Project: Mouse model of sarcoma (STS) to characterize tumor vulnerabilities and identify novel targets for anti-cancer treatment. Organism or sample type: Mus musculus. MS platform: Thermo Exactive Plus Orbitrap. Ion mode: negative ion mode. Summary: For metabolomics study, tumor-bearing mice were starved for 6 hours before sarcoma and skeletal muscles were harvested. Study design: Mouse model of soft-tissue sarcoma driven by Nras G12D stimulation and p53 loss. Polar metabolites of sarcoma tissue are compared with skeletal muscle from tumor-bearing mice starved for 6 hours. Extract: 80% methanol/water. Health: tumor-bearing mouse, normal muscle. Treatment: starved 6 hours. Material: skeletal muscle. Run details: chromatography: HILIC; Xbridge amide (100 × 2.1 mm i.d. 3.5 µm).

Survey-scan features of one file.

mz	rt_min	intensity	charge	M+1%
307.115	8.28	4.0e5	1	11
247.081	8.36	9.0e5	1	8
225.099	8.38	7.5e7	1	10
451.206	8.38	1.1e6	1	20
226.097	8.38	1.1e6	-	-
323.076	8.38	7.8e5	1	9
181.110	8.38	5.4e5	1	9
307.103	8.38	4.9e5	1	10
110.072	8.38	3.6e5	-	-
465.222	8.40	2.3e6	1	22
487.204	8.40	6.1e5	1	21
239.115	8.42	1.6e8	1	11
479.237	8.42	9.9e6	1	22
337.092	8.42	3.8e6	1	11
168.078	8.42	2.4e6	1	8
240.112	8.42	2.1e6	-	-
321.118	8.42	1.5e6	1	13
501.219	8.42	1.0e6	1	23
195.125	8.42	7.9e5	1	9
166.099	8.42	4.5e5	1	12
743.287	8.44	8.4e5	1	33
261.097	8.44	7.0e5	1	11
232.071	8.44	5.7e5	1	11
359.074	8.44	5.2e5	1	10
274.177	8.44	4.8e5	1	13
503.162	8.46	1.1e6	1	23
563.184	8.46	7.1e5	1	28
341.109	8.46	5.7e5	1	12
161.046	8.46	4.1e5	1	5
124.007	8.52	4.5e5	-	-
203.104	8.54	2.3e6	1	8
665.217	8.69	1.3e6	1	27
174.993	8.86	4.9e5	-	-
252.893	8.91	7.3e5	-	-
236.861	8.91	7.1e5	-	-
192.958	8.91	4.6e5	-	-
334.839	8.91	3.9e5	-	-
350.870	8.93	7.7e5	-	-
194.947	8.93	6.0e5	-	-
448.847	8.93	4.7e5	-	-
546.823	8.93	3.6e5	-	-
158.970	8.95	1.5e6	-	-
330.880	8.95	7.4e5	1	8
492.855	8.95	6.7e5	-	-
428.857	8.95	4.9e5	-	-
644.803	8.95	4.7e5	1	12
408.912	8.97	6.6e6	1	9
310.935	8.97	4.5e6	1	8
506.888	8.97	3.9e6	1	12
590.833	8.97	1.1e6	-	-
550.877	8.97	6.7e5	1	13
452.902	8.97	6.2e5	1	14
156.991	8.99	1.2e8	1	5
142.975	8.99	1.6e6	-	-
882.771	8.99	1.4e6	1	35
434.949	8.99	7.1e5	1	12
356.941	8.99	4.8e5	-	-
352.945	9.00	3.1e7	1	9
450.922	9.00	2.3e7	1	11
254.968	9.00	1.4e7	1	7
842.836	9.00	1.6e6	1	21
604.866	9.00	1.1e6	-	-
338.930	9.00	7.4e5	1	8
552.896	9.00	6.3e5	1	13
534.883	9.00	3.8e5	1	12
548.899	9.02	1.1e7	1	14
646.878	9.02	7.4e6	1	15
686.815	9.02	3.1e6	1	18
744.856	9.02	3.0e6	1	20
784.793	9.02	2.1e6	1	29
980.748	9.02	1.1e6	1	32
156.998	9.02	8.9e5	-	-
940.814	9.02	7.9e5	1	32
606.863	9.02	7.8e5	1	16
454.919	9.02	7.1e5	1	11
436.907	9.02	6.4e5	1	12
650.876	9.02	4.7e5	1	19
748.856	9.02	4.2e5	1	18
532.925	9.02	3.9e5	-	-
156.982	9.04	4.0e5	-	-
156.984	9.06	8.1e5	-	-
742.781	9.06	4.0e5	1	17
588.835	9.08	2.7e6	-	-
312.933	9.10	9.8e5	-	-
156.985	9.10	6.4e5	-	-
490.857	9.12	1.9e6	-	-
114.980	9.12	1.3e6	-	-
212.957	9.12	8.1e5	-	-
392.881	9.14	2.9e6	1	8
294.903	9.18	3.4e6	1	6
448.847	9.18	5.4e5	1	8
350.870	9.20	8.2e5	1	5
252.893	9.20	6.8e5	-	-
154.062	9.22	1.2e6	1	7
236.861	9.22	6.0e5	-	-
192.958	9.22	4.3e5	-	-
334.839	9.22	3.6e5	-	-
376.907	9.24	8.7e5	-	-
392.938	9.24	6.9e5	-	-
174.992	9.24	3.7e5	-	-
